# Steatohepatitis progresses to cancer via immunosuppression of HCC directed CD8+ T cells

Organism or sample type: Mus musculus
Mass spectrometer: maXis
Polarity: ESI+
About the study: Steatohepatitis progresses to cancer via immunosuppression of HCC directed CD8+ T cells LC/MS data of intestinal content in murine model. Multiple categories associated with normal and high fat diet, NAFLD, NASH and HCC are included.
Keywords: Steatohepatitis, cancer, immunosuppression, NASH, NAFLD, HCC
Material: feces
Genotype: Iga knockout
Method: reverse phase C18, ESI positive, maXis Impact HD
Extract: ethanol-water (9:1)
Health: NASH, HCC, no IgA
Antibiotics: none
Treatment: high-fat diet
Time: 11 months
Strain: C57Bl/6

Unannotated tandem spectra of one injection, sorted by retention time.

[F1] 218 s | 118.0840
118.0831 = 100
100.0718 = 7

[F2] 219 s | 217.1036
217.1040 = 100
202.1318 = 42
173.9801 = 19
202.0948 = 19
193.0857 = 16
181.0682 = 16
161.1194 = 14
117.0488 = 13
210.9836 = 12
204.0757 = 11
177.0108 = 11
99.0789 = 11
124.0342 = 11
162.9423 = 11
188.1206 = 11
118.9986 = 9
156.0324 = 9
194.9402 = 9
151.9706 = 8
184.1216 = 7
170.1522 = 5

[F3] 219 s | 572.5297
526.5029 = 100
131.0024 = 41
527.0067 = 40
84.0767 = 17
244.9677 = 15
308.1930 = 15
349.1774 = 13
329.6531 = 12
428.2481 = 12
456.2254 = 12
188.0054 = 12
507.9912 = 12
570.5333 = 12
547.5256 = 11
570.6443 = 11
120.0663 = 11
360.1825 = 11
552.4952 = 11
553.1313 = 11
205.0966 = 11
275.1589 = 11
334.1790 = 11

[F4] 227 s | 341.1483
341.1512 = 100
339.2389 = 17
263.1642 = 17
265.2447 = 16
243.0337 = 15
282.0083 = 15
200.1135 = 14
279.0834 = 14
299.1014 = 14
259.0909 = 14
252.1415 = 13
170.0642 = 13
195.1338 = 13
280.1409 = 13
323.1879 = 13
86.0963 = 12
235.1151 = 12
245.1512 = 12
261.1405 = 12
202.9780 = 12
251.1362 = 12
77.0348 = 11

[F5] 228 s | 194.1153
194.1176 = 100
135.0399 = 11
184.0908 = 8
185.0256 = 8
174.9829 = 8
167.0193 = 6
136.0633 = 6
165.0570 = 6
113.9362 = 6
169.9483 = 6
170.9330 = 5
190.9602 = 5
164.9748 = 5
149.9859 = 5

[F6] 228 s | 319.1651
166.0829 = 100
319.1682 = 69
194.0792 = 64
148.0707 = 35
150.0876 = 33
273.1566 = 30
317.1433 = 29
237.1254 = 26
167.0918 = 25
172.9777 = 20
288.1145 = 19
239.1732 = 17
181.9427 = 16
204.1501 = 16
159.1092 = 15
223.1539 = 15
120.8521 = 14
281.1505 = 14
292.1287 = 14
164.9751 = 13
168.9782 = 13
235.0161 = 13

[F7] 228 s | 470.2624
470.2644 = 100
285.1581 = 20
345.1884 = 20
277.2158 = 16
166.0918 = 16
467.2149 = 15
453.8947 = 14
344.1714 = 13
227.1732 = 12
339.2158 = 12
346.1769 = 12
423.6752 = 12
433.2718 = 10
347.1877 = 10
329.1885 = 10
468.5195 = 10
205.1564 = 10
291.9890 = 10
351.3645 = 10
467.2690 = 10
147.1100 = 9
180.1000 = 9

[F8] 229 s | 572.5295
526.5051 = 100
570.3288 = 30
569.6109 = 25
86.0932 = 21
490.8817 = 21
131.0009 = 20
356.1637 = 20
112.9883 = 19
233.0433 = 19
327.0194 = 18
527.0054 = 17
203.1276 = 17
509.8646 = 16
310.1767 = 16
165.0969 = 15
480.8737 = 15
526.2338 = 15
570.2429 = 15
272.1263 = 15
570.4127 = 14
441.1156 = 14
476.1346 = 14

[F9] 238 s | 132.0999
132.0995 = 100
86.0936 = 99
113.9685 = 7
87.0969 = 6

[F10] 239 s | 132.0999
132.0995 = 100
86.0928 = 58
90.9423 = 11
85.9387 = 7
114.9630 = 7
126.9953 = 7
113.9610 = 6
122.0184 = 5
87.0977 = 5
120.0261 = 5
114.0509 = 4

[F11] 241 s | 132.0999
132.1005 = 100
86.0934 = 83
113.9599 = 17
112.9906 = 15
130.0282 = 8
90.9459 = 6
122.0161 = 5

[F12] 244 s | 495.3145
213.1239 = 100
312.1913 = 28
214.1245 = 14
86.0942 = 13
313.1969 = 11
184.0701 = 10
157.1022 = 9
319.2212 = 9
197.1319 = 9
451.1565 = 9
188.1041 = 8
266.0893 = 8
278.9745 = 8
399.2002 = 8
442.0717 = 7
455.1680 = 7
418.3991 = 7
495.3092 = 7
367.1648 = 7
428.3492 = 7
161.0616 = 7
283.2043 = 7

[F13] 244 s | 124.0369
124.0381 = 100
118.0312 = 5
113.9619 = 5

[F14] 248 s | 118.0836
118.0838 = 100
100.0694 = 15
101.0572 = 10
112.9877 = 10
104.0132 = 9
76.9290 = 4

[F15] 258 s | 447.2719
447.2764 = 100
445.2519 = 25
445.1935 = 16
371.2664 = 12
83.0602 = 12
317.1293 = 11
259.8947 = 10
326.1811 = 10
350.0950 = 10
407.2661 = 10
431.3072 = 10
149.0114 = 9
272.1754 = 9
95.0748 = 9
243.1005 = 9
352.6604 = 9
121.0618 = 8
176.0762 = 8
362.1737 = 8
423.1041 = 8
172.1072 = 8
213.1000 = 8

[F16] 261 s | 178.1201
178.1213 = 100
149.0148 = 18
155.0292 = 10
130.9993 = 10
137.1245 = 7
167.0016 = 5
154.9381 = 4

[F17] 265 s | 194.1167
194.1141 = 100
149.0145 = 13
189.0412 = 9
118.9997 = 8
178.9852 = 8
82.9724 = 7
157.0067 = 7
135.0450 = 7
164.0543 = 7
172.9872 = 7
182.1164 = 7
185.0183 = 7
184.0153 = 7
81.0639 = 6
175.9760 = 6
121.0941 = 6
167.0186 = 6
144.0074 = 5
171.9910 = 5
164.9741 = 4
154.0279 = 4

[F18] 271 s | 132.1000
132.0997 = 100
86.0931 = 95
90.8991 = 7
112.0223 = 5
108.9135 = 4

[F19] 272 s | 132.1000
132.0995 = 100
86.0931 = 75
87.0946 = 9
122.0194 = 7
91.0115 = 6
108.9589 = 6
113.9585 = 5
99.0333 = 5
112.0288 = 4
115.9609 = 4

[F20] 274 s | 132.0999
86.0926 = 100
132.1003 = 89
87.1016 = 17
129.0243 = 9
113.9620 = 8
112.0219 = 8
108.9829 = 5

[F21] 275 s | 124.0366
124.0370 = 100
122.0235 = 4
100.0268 = 3
80.0451 = 3
113.9605 = 3
78.0318 = 3
108.0429 = 2

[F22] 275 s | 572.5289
526.5085 = 100
527.0073 = 56
130.9974 = 25
434.9279 = 20
432.2538 = 18
316.8589 = 17
180.0974 = 16
567.2393 = 16
473.3241 = 15
257.9422 = 15
537.2580 = 15
563.6800 = 15
233.0116 = 14
521.7223 = 14
188.1008 = 14
243.1296 = 14
558.8032 = 14
435.1473 = 13
557.2902 = 13
221.1268 = 13
343.7450 = 13
409.2604 = 13

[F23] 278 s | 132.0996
132.0995 = 100
86.0929 = 81
88.0119 = 10
90.0124 = 7
87.9807 = 6
113.9458 = 5
113.9588 = 5
98.9837 = 5
126.9930 = 4
106.0863 = 4

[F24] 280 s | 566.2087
543.1920 = 100
445.2249 = 54
427.2182 = 36
544.1934 = 23
525.1809 = 20
446.2280 = 16
463.2389 = 15
526.1789 = 8
371.2571 = 7
409.2116 = 7
428.2182 = 6
545.1964 = 5
410.2035 = 5
353.2464 = 4
527.1755 = 4
505.7419 = 4

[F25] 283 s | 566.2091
543.1936 = 100
445.2269 = 51
525.1865 = 32
427.2137 = 25
409.2021 = 22
544.1909 = 16
463.2307 = 13
428.2138 = 11
463.2551 = 10
371.2505 = 8
395.2643 = 8
413.8839 = 8
526.1802 = 8
390.1760 = 7
433.2402 = 7
335.2348 = 7
545.1948 = 7
564.3204 = 7
319.0692 = 7
431.2366 = 7
244.1312 = 6
373.1836 = 6

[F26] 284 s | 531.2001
531.1971 = 100
511.2519 = 27
359.2681 = 19
412.2564 = 18
465.2628 = 18
415.3162 = 16
263.1391 = 15
439.2087 = 15
520.0314 = 15
433.2367 = 15
509.2466 = 15
231.0398 = 12
289.1898 = 12
392.1622 = 11
430.2226 = 11
529.2109 = 11
213.1142 = 11
239.0490 = 11
254.1963 = 11
270.9272 = 11
469.1060 = 11
167.0941 = 11

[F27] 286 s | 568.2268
545.2078 = 100
527.2001 = 51
411.2233 = 44
429.2297 = 37
393.2085 = 22
447.2424 = 21
528.2017 = 17
546.2115 = 17
509.1879 = 10
448.2435 = 6
430.2370 = 6
465.2487 = 6
394.2114 = 6
547.2103 = 5
529.2145 = 5
412.2197 = 4
355.2627 = 4

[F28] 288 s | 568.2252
545.2082 = 100
527.1979 = 45
411.2208 = 36
429.2313 = 26
546.2142 = 22
393.2085 = 21
447.2405 = 20
412.2198 = 10
528.1981 = 10
509.1888 = 9
547.2122 = 7
430.2377 = 6
491.1758 = 6
448.2452 = 6
465.2487 = 4

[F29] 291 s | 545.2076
545.2110 = 100
527.1954 = 58
429.2271 = 41
543.1731 = 36
411.2249 = 34
507.5068 = 31
355.2620 = 28
498.4859 = 21
393.2143 = 18
447.2409 = 18
429.2971 = 18
528.2004 = 16
373.2719 = 16
507.9969 = 15
509.1935 = 13
525.1570 = 12
543.3143 = 12
391.2839 = 11
447.3116 = 11
163.1524 = 10
479.7340 = 10
487.2126 = 9

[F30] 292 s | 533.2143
533.2142 = 100
142.9362 = 71
415.3123 = 24
415.2357 = 19
417.2324 = 19
413.2640 = 18
418.2350 = 14
356.2694 = 11
373.2722 = 11
160.9489 = 10
231.9776 = 10
531.1905 = 10
435.2568 = 10
515.1904 = 10
293.0836 = 9
355.2639 = 9
481.3061 = 8
183.1074 = 8
522.6047 = 8
197.1280 = 7
261.1848 = 7
125.0579 = 7

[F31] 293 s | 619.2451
527.2052 = 100
619.2476 = 94
545.2070 = 57
411.2214 = 55
447.2432 = 39
429.2298 = 31
528.1954 = 24
509.1815 = 20
355.2713 = 16
465.2557 = 16
393.2137 = 14
617.2283 = 14
536.2184 = 14
195.8585 = 10
394.2265 = 10
558.0190 = 10
203.0612 = 10
248.1656 = 9
275.1394 = 9
488.1273 = 9
132.1012 = 9
331.0098 = 9

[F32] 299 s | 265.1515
263.1494 = 100
206.1104 = 86
245.1380 = 73
161.0905 = 64
224.1279 = 64
144.0649 = 58
79.0515 = 53
119.0884 = 47
151.0489 = 47
240.1181 = 45
170.0767 = 44
221.0801 = 44
181.0857 = 42
251.1766 = 42
146.1127 = 41
203.1013 = 41
205.0099 = 41
169.0165 = 40
229.0707 = 40
81.0673 = 38
233.1290 = 37
159.9485 = 36

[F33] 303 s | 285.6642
260.1465 = 100
224.1256 = 92
251.1415 = 81
233.1296 = 76
272.1560 = 74
242.1323 = 67
215.1189 = 52
263.1529 = 35
206.1142 = 29
254.1479 = 19
261.1489 = 16
81.0661 = 14
233.0808 = 14
165.0776 = 12
157.0988 = 11
225.1315 = 11
187.0908 = 11
178.0954 = 10
189.0381 = 10
161.1292 = 10
201.1623 = 10
274.1702 = 9

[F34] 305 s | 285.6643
224.1251 = 100
233.1268 = 77
260.1452 = 61
272.1559 = 57
251.1414 = 53
242.1364 = 39
215.1195 = 34
206.1133 = 24
263.1531 = 23
274.1629 = 23
283.1616 = 17
197.1103 = 12
183.0870 = 12
145.0999 = 11
209.1202 = 10
200.1139 = 10
218.1231 = 9
159.1117 = 8
174.0996 = 7
251.0966 = 7
181.0864 = 7
269.1073 = 7

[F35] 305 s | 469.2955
447.2398 = 100
465.2511 = 77
457.7875 = 72
429.2290 = 65
419.2650 = 64
446.2794 = 56
355.2642 = 55
458.2892 = 41
448.7821 = 37
401.2546 = 31
419.7649 = 30
410.2569 = 30
411.2189 = 29
446.7824 = 29
428.2707 = 25
410.7584 = 22
448.2437 = 20
437.2740 = 19
401.7555 = 16
412.2274 = 15
428.7741 = 15
437.7746 = 14

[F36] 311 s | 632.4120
355.2616 = 100
632.4092 = 67
465.2534 = 58
373.2722 = 57
447.2465 = 51
429.2333 = 47
411.2172 = 33
466.2437 = 30
173.1301 = 27
391.2827 = 21
571.0232 = 21
431.2686 = 20
484.2665 = 19
356.2647 = 18
614.9283 = 16
343.2688 = 16
182.1078 = 15
363.7306 = 15
349.2270 = 14
456.7693 = 14
448.2508 = 14
567.8334 = 13

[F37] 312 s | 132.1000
86.0937 = 100
132.1003 = 88
113.9615 = 10
108.9821 = 5
126.9648 = 4

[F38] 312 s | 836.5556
431.2742 = 100
432.2807 = 30
355.2606 = 18
373.2700 = 16
465.2501 = 10
836.5609 = 8
374.2765 = 7
632.9062 = 6
632.4152 = 6
159.1163 = 5
356.2661 = 4

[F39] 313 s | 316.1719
269.1850 = 100
279.1532 = 75
131.0014 = 69
316.1747 = 63
297.1844 = 35
261.1388 = 26
244.1368 = 25
95.0828 = 22
159.1139 = 22
270.1470 = 22
278.1424 = 22
260.1189 = 19
283.0600 = 18
232.1379 = 17
291.0280 = 17
242.1285 = 16
149.0919 = 16
150.0150 = 16
192.0883 = 15
251.1901 = 15
296.1873 = 15
183.1218 = 15

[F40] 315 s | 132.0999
86.0927 = 100
132.0999 = 63
112.0156 = 6
121.0269 = 6
107.9480 = 6
90.9019 = 5
98.9701 = 4

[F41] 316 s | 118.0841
118.0850 = 100
107.0035 = 9
98.0164 = 8
76.9278 = 6
78.9281 = 5

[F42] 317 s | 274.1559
272.1569 = 100
233.1302 = 87
263.1505 = 60
224.1223 = 42
227.1340 = 33
131.9711 = 30
206.1142 = 30
260.1472 = 29
274.1593 = 29
242.1369 = 25
179.9909 = 24
232.1223 = 23
264.1570 = 23
154.9882 = 22
200.1058 = 22
200.1367 = 22
224.8478 = 20
254.1541 = 20
216.1409 = 19
250.1319 = 19
208.0340 = 19
253.1549 = 19

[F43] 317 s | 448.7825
446.2810 = 100
447.2347 = 81
447.2722 = 58
371.2566 = 50
446.7789 = 43
159.1148 = 42
389.2674 = 42
353.2577 = 36
445.2262 = 35
436.2644 = 35
429.2304 = 31
355.2508 = 30
437.2707 = 30
437.2455 = 27
297.1371 = 24
436.7697 = 21
430.2375 = 20
149.1266 = 20
133.0997 = 19
199.1519 = 19
419.2566 = 19
446.2335 = 19

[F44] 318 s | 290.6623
279.1539 = 100
270.1504 = 14
131.0032 = 14
270.2069 = 13
273.2755 = 13
280.1235 = 11
279.9218 = 11
156.1017 = 10
166.0012 = 10
279.8567 = 10
247.1752 = 10
154.9915 = 10
269.1366 = 9
171.1096 = 9
228.9321 = 9
270.7993 = 9
264.1307 = 9
281.1477 = 9
144.0447 = 8
105.0655 = 8
113.9597 = 8
131.0826 = 8

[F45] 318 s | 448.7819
446.2787 = 100
447.2463 = 95
437.2717 = 70
446.7809 = 58
429.2350 = 48
437.7746 = 46
389.2658 = 37
411.2196 = 28
436.2655 = 26
436.7599 = 25
439.2738 = 22
335.2359 = 21
373.2717 = 20
355.2698 = 19
356.2699 = 19
147.1200 = 17
353.2481 = 17
419.2637 = 17
371.2488 = 16
430.2259 = 16
177.1356 = 15
325.2564 = 15

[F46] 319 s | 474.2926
474.2928 = 100
431.2751 = 45
447.2441 = 41
355.2618 = 24
432.2768 = 14
455.2687 = 11
429.2325 = 11
465.2632 = 11
448.2591 = 11
409.2545 = 8
336.1884 = 7
446.2778 = 7
373.2798 = 7
159.1152 = 7
184.1390 = 6
448.7798 = 6
279.1509 = 6
204.0716 = 5
445.2203 = 5
319.2385 = 5
457.7787 = 5
391.2796 = 5

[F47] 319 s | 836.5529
431.2772 = 100
632.4148 = 25
432.2781 = 22
632.9126 = 17
633.4082 = 7
355.2623 = 6
373.2726 = 5
429.2619 = 5
426.3217 = 4

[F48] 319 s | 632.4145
632.4076 = 100
447.2382 = 66
429.2325 = 43
430.2157 = 20
373.2750 = 19
437.7797 = 15
465.2545 = 15
540.2974 = 15
448.2469 = 14
411.2149 = 13
355.2641 = 13
605.9061 = 13
130.0633 = 13
419.2685 = 12
161.1295 = 11
159.1176 = 11
382.2137 = 11
391.2915 = 11
187.1094 = 11
629.8873 = 11
286.1207 = 10
356.2750 = 10

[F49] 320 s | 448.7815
447.2420 = 100
446.2743 = 82
446.7738 = 42
159.1187 = 34
429.2265 = 31
371.2580 = 28
355.2667 = 24
195.1396 = 23
391.2904 = 21
337.2563 = 21
437.2775 = 20
428.2613 = 20
81.0678 = 19
389.2679 = 16
446.2155 = 16
145.0988 = 16
353.2508 = 16
419.2521 = 16
436.2618 = 15
438.2912 = 15
147.1156 = 14
430.2538 = 14

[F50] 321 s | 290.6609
279.1533 = 100
270.1484 = 40
269.1424 = 22
149.0123 = 17
130.9998 = 16
150.1402 = 16
225.1218 = 14
263.1100 = 14
147.1142 = 13
219.1565 = 13
270.2880 = 12
281.1405 = 12
177.1270 = 11
196.0916 = 11
279.1211 = 11
249.0682 = 11
252.1278 = 11
278.1433 = 11
251.1320 = 9
289.1426 = 9
168.8677 = 8
221.1292 = 8

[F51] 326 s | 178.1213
178.1198 = 100
149.0112 = 28
91.0526 = 12
81.0679 = 9
167.0312 = 8
119.0481 = 8
150.0119 = 8
148.9869 = 7
159.0164 = 6
175.0041 = 5
154.8059 = 4

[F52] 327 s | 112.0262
112.0263 = 100
93.0174 = 24
99.0177 = 15
92.9571 = 9
100.0132 = 7
90.9451 = 6
101.9577 = 4

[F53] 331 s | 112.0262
112.0268 = 100
93.0179 = 43
89.0101 = 15
97.0074 = 12
87.9975 = 10

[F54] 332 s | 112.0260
112.0266 = 100
99.0186 = 21
110.0121 = 20
84.0725 = 16
109.0165 = 15
88.0186 = 13
79.0170 = 13
106.0147 = 11
107.9419 = 10
97.0074 = 9
100.0093 = 6

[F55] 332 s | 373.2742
355.2637 = 100
159.1157 = 42
356.2603 = 37
337.2465 = 27
353.2485 = 25
307.0300 = 23
133.0956 = 22
211.1503 = 20
173.1362 = 18
200.1480 = 17
213.1600 = 16
367.1530 = 16
125.0393 = 15
161.0025 = 14
167.1105 = 14
205.1224 = 14
302.9178 = 14
339.2319 = 14
95.0833 = 14
161.1300 = 14
263.2400 = 14
314.1973 = 13

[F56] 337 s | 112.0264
112.0270 = 100
106.0227 = 11
98.0078 = 10
88.0216 = 8
90.9422 = 5
99.0175 = 5

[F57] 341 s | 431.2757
431.2814 = 100
395.3001 = 19
413.3207 = 14
305.7574 = 13
422.8298 = 13
281.1415 = 12
158.0861 = 12
225.1858 = 12
243.1292 = 12
337.2000 = 11
385.0884 = 11
265.1785 = 11
165.1530 = 11
389.1671 = 11
207.9419 = 10
258.9320 = 10
338.1207 = 10
171.1165 = 9
109.0588 = 8
109.0952 = 8
135.1154 = 8
200.9634 = 8

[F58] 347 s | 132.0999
86.0935 = 100
132.0995 = 93
113.9640 = 17
112.0251 = 11
87.0875 = 4
121.0298 = 4

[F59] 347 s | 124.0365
124.0360 = 100
93.0167 = 4
121.0319 = 3
100.9391 = 3
113.9594 = 2

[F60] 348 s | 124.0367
124.0368 = 100
112.0252 = 3
113.9607 = 2
98.9837 = 2
